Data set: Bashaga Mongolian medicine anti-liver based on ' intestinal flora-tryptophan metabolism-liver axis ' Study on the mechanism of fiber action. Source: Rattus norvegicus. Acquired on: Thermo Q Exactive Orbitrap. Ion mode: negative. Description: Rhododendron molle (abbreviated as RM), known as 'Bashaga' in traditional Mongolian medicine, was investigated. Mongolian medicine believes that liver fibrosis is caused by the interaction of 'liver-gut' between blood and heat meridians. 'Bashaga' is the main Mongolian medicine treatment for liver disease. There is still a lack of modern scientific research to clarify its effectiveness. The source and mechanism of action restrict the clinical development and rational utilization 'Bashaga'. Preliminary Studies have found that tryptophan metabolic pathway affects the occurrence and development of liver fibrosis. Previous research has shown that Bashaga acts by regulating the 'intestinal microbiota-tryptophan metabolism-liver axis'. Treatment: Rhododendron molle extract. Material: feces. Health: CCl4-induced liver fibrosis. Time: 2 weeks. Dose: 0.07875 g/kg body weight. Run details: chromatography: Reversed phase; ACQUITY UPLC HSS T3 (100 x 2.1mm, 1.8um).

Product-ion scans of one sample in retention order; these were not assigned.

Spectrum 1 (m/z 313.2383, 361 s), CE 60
{56.0601 / 51, 93.0084 / 51, 110.8840 / 47, 218.9830 / 55, 276.7633 / 57, 313.2375 / 100}

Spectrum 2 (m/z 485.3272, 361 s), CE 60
{61.9869 / 100, 67.0654 / 51, 75.1029 / 51, 83.0487 / 49, 115.9744 / 60, 221.8938 / 57}

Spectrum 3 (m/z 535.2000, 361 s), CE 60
{61.9868 / 96, 67.8622 / 19, 92.3420 / 100, 96.9586 / 33, 145.3943 / 18, 167.2953 / 22, 293.6399 / 17, 322.4915 / 20, 521.3309 / 22}

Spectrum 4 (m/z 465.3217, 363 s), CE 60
{57.0331 / 25, 96.9585 / 100, 104.8784 / 17, 420.0777 / 20, 441.6914 / 20}

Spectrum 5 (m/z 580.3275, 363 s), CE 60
{116.0493 / 100, 131.0364 / 4, 132.0406 / 5, 144.0446 / 36, 442.2441 / 5, 486.9305 / 5, 557.3699 / 5, 564.9053 / 6}

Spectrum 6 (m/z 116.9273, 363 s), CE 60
{92.3397 / 5, 92.3450 / 6, 99.9243 / 100, 100.9245 / 5, 116.9270 / 10}

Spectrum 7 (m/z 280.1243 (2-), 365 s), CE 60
{79.9559 / 15, 92.3403 / 7, 92.3452 / 5, 95.9508 / 5, 96.9587 / 100, 146.1619 / 4, 182.3916 / 4, 264.6180 / 5, 307.4784 / 4}

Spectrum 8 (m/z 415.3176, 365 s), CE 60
{114.9125 / 100, 139.0125 / 97, 166.9095 / 83, 206.2198 / 100, 332.9129 / 92}

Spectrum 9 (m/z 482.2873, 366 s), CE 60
{61.9870 / 100}

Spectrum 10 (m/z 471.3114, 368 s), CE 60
{54.2119 / 20, 54.5211 / 28, 92.3394 / 100, 92.3455 / 72, 111.4149 / 25, 111.5713 / 24, 124.5351 / 26, 144.2529 / 26, 158.0775 / 26, 186.6493 / 26, 214.5692 / 26, 221.8028 / 24, 249.4671 / 23, 278.5434 / 24, 329.5687 / 30}

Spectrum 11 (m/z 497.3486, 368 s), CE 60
{51.9017 / 18, 61.9869 / 27, 79.9559 / 44, 80.9636 / 97, 82.9594 / 29, 95.9506 / 39, 96.9587 / 100, 378.0830 / 26}

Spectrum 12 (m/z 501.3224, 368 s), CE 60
{61.9868 / 100, 84.0286 / 20, 86.0822 / 20, 236.9589 / 22, 328.8876 / 25, 490.5671 / 24}

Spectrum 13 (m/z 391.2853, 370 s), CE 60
{57.0330 / 56, 69.0333 / 100, 71.0488 / 14, 105.0939 / 11, 109.0642 / 18, 123.0804 / 19, 180.1857 / 13, 205.1587 / 14, 343.2641 / 72, 345.2805 / 63, 391.2848 / 67}

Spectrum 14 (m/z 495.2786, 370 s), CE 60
{79.9557 / 17, 80.9637 / 100, 96.9585 / 17}

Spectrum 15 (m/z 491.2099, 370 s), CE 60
{61.9869 / 18, 66.0701 / 10, 78.9575 / 100, 79.9558 / 15, 85.0029 / 13, 96.9593 / 13, 191.9216 / 11, 280.0897 / 12}

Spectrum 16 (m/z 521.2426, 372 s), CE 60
{50.9888 / 64, 61.9869 / 100, 235.0496 / 80, 318.2283 / 86, 426.0798 / 84}

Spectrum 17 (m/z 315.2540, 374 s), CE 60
{57.0331 / 65, 62.0015 / 53, 125.9367 / 52, 130.0054 / 52, 130.1658 / 53, 315.2531 / 100}

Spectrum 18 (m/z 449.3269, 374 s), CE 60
{79.9563 / 74, 87.8737 / 84, 118.1391 / 79, 449.3293 / 100}

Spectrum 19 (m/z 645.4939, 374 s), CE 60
{61.9869 / 100, 81.0009 / 75, 120.0481 / 69, 126.8860 / 76, 214.9545 / 83, 233.8987 / 76, 414.6607 / 83, 495.9512 / 78, 521.2496 / 95}

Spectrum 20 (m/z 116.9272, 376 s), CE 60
{99.9243 / 100, 100.9244 / 9, 116.9270 / 14}

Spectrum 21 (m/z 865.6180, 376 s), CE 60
{83.0488 / 100, 199.7757 / 52, 223.1527 / 45, 310.0037 / 53, 508.2713 / 57, 682.0165 / 56, 841.5915 / 51}

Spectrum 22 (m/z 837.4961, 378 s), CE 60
{74.5827 / 88, 89.3074 / 80, 92.3423 / 100, 100.7826 / 80, 120.6288 / 76, 121.9487 / 75}

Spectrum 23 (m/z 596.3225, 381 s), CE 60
{54.9012 / 14, 132.0439 / 26, 160.0393 / 100, 162.0551 / 20, 337.1606 / 18, 365.2290 / 17}

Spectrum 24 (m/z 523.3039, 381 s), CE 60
{61.9869 / 10, 78.9576 / 100, 79.9560 / 10, 96.9586 / 19, 372.1797 / 8}

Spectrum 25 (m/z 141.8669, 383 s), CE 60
{50.8991 / 76, 66.9160 / 69, 70.9154 / 75, 71.1601 / 82, 78.5915 / 73, 79.2028 / 85, 85.1723 / 100, 134.8047 / 98}

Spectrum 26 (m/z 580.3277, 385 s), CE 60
{61.9868 / 8, 101.0461 / 5, 116.0493 / 100, 117.0529 / 5, 131.0364 / 10, 144.0446 / 57, 423.4794 / 6, 510.1108 / 7}

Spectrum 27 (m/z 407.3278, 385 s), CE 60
{79.9556 / 94, 84.9543 / 88, 107.9785 / 100, 148.8575 / 88, 356.9216 / 95}

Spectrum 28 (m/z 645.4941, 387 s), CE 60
{61.9868 / 100, 204.8589 / 94, 213.0272 / 85, 554.1771 / 86}

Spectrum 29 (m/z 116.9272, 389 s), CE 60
{99.9244 / 100, 100.9245 / 9, 116.9271 / 12}

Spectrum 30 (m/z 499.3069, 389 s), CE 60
{58.0585 / 34, 79.9558 / 59, 92.9592 / 37, 96.9586 / 100, 145.9516 / 40, 338.9081 / 47}

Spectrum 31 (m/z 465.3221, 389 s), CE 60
{61.9870 / 11, 70.1012 / 10, 89.0227 / 12, 96.9588 / 100, 182.8676 / 12}

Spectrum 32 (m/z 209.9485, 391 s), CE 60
{61.9869 / 100, 128.3898 / 4, 155.5395 / 4}

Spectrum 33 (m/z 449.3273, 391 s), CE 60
{51.9737 / 77, 52.1384 / 80, 68.2425 / 88, 84.7823 / 81, 107.6734 / 92, 114.2798 / 100, 118.9146 / 86, 191.6341 / 94, 200.5323 / 91}

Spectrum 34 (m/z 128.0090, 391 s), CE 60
{52.1069 / 70, 56.7949 / 91, 60.4530 / 76, 72.3061 / 72, 74.9446 / 78, 122.5217 / 100}

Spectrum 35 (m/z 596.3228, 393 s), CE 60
{53.8980 / 46, 61.9869 / 54, 118.0286 / 81, 132.0441 / 72, 133.0614 / 59, 160.0391 / 100, 357.8518 / 61, 516.8483 / 71, 521.2762 / 71}

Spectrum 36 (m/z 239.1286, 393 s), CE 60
{53.0019 / 11, 61.9869 / 7, 73.0685 / 8, 95.0488 / 62, 101.9233 / 43, 123.9819 / 7, 139.0390 / 100, 198.8401 / 8}

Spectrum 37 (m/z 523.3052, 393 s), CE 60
{78.9577 / 100, 79.9559 / 83, 95.9508 / 7, 96.9585 / 35, 305.1942 / 6, 469.9551 / 7, 507.6990 / 7}

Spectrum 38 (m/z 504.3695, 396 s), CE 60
{53.9039 / 23, 61.0598 / 23, 61.9867 / 33, 119.9179 / 32, 130.0859 / 100, 176.7837 / 34, 457.2603 / 31}

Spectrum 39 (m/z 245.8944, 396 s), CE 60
{52.0987 / 5, 57.7846 / 5, 61.9869 / 100, 78.4675 / 5, 78.7808 / 5, 92.3413 / 7, 118.2392 / 6, 155.2315 / 6, 163.7765 / 6, 167.6600 / 5, 168.0732 / 6, 212.2462 / 6}

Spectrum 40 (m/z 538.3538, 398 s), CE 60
{61.9868 / 45, 96.9586 / 100, 147.0441 / 23, 149.9552 / 17, 281.3130 / 27}

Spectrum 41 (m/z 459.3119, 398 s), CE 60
{54.9014 / 75, 55.9709 / 70, 106.0281 / 86, 379.3571 / 100, 431.4005 / 84}

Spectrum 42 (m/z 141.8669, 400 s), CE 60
{92.3402 / 100, 92.3456 / 50, 93.4634 / 25, 141.8672 / 29}

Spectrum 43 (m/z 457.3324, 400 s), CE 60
{80.0914 / 26, 96.9587 / 29, 131.0500 / 31, 146.8939 / 28, 327.1130 / 28, 457.3315 / 100}

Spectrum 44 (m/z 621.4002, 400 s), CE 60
{61.9868 / 96, 289.9674 / 77, 378.7106 / 100, 464.7858 / 91, 473.8793 / 72, 507.1325 / 78}

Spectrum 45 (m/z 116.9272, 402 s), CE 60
{99.9243 / 100, 100.9244 / 9, 116.9269 / 12}

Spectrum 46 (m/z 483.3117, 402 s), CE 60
{51.0729 / 10, 53.0601 / 8, 61.9870 / 100, 78.9576 / 98, 189.0224 / 10}

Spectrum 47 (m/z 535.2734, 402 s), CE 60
{54.0573 / 9, 61.9868 / 11, 79.9559 / 100, 83.0491 / 17, 95.9508 / 40, 96.9586 / 87, 208.9539 / 12, 240.9118 / 11, 266.0770 / 13, 332.6810 / 13, 535.2734 / 11}

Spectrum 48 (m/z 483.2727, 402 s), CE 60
{50.9769 / 9, 53.0583 / 7, 61.9869 / 89, 73.8788 / 11, 78.9575 / 100, 89.1031 / 10, 96.9583 / 13, 175.0040 / 11, 176.9480 / 10, 194.0412 / 11, 278.2956 / 12}

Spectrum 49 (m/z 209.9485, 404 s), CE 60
{61.9869 / 100, 74.9580 / 4, 92.3425 / 20}

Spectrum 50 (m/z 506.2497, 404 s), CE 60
{78.9575 / 100, 93.1295 / 38, 96.9585 / 47, 118.9221 / 41, 121.0866 / 44, 292.3226 / 48, 306.0759 / 44, 358.7832 / 47, 409.1874 / 57, 433.2403 / 46}

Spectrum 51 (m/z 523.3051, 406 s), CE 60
{56.0167 / 6, 61.9868 / 30, 72.0872 / 8, 78.9577 / 100, 79.9558 / 16, 80.9637 / 7, 96.9585 / 10, 97.9311 / 9, 110.9595 / 8}

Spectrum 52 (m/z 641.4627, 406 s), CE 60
{61.9869 / 80, 76.0361 / 90, 200.2091 / 98, 226.2520 / 87, 309.1449 / 90, 455.8623 / 86, 587.4445 / 100}

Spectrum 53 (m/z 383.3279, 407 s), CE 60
{83.9765 / 73, 114.9866 / 75, 116.9433 / 71, 129.1618 / 72, 289.7232 / 84, 373.7901 / 100}

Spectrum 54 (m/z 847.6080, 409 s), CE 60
{64.2278 / 22, 92.3401 / 100, 92.3461 / 45, 97.5336 / 23, 105.8025 / 23, 123.7148 / 22, 169.5160 / 25, 183.2858 / 24, 201.5458 / 27, 218.1685 / 28, 220.5894 / 25, 509.3100 / 30, 521.3152 / 33}

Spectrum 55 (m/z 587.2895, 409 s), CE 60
{53.8993 / 59, 61.9869 / 100, 137.8937 / 78, 193.1722 / 87, 209.9618 / 94, 346.3866 / 82, 373.3316 / 85, 550.0952 / 94}

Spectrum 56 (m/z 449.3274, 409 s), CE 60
{59.0634 / 57, 78.9575 / 100, 120.9248 / 52, 162.0660 / 60, 298.0660 / 59, 349.1521 / 58, 429.9543 / 70}

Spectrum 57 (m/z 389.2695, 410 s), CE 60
{57.0330 / 81, 69.0332 / 57, 79.9558 / 74, 83.0485 / 74, 140.0262 / 62, 169.1546 / 63, 329.8347 / 69, 389.2686 / 100}

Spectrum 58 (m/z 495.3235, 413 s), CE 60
{78.9575 / 16, 79.9557 / 16, 96.9586 / 100, 369.4502 / 15}

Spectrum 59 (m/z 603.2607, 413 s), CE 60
{58.0224 / 15, 61.9869 / 33, 79.9559 / 100, 96.9584 / 19, 185.1019 / 19}

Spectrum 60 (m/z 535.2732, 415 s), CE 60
{79.9559 / 100, 80.9637 / 5, 83.0487 / 25, 95.9508 / 37, 96.9586 / 37, 163.0059 / 12, 535.2747 / 8}

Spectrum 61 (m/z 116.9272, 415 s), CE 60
{99.9244 / 100, 100.9244 / 9, 116.9272 / 14}

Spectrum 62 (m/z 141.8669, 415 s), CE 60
{54.6437 / 83, 58.6980 / 94, 64.9126 / 80, 68.5531 / 78, 69.5871 / 94, 72.0155 / 88, 80.8321 / 90, 112.9079 / 90, 126.2219 / 100}

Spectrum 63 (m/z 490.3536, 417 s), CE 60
{57.9885 / 12, 61.9869 / 26, 116.0704 / 100, 132.1149 / 17, 152.0710 / 15, 313.6893 / 14, 313.7278 / 16, 346.8984 / 15, 346.9393 / 19}
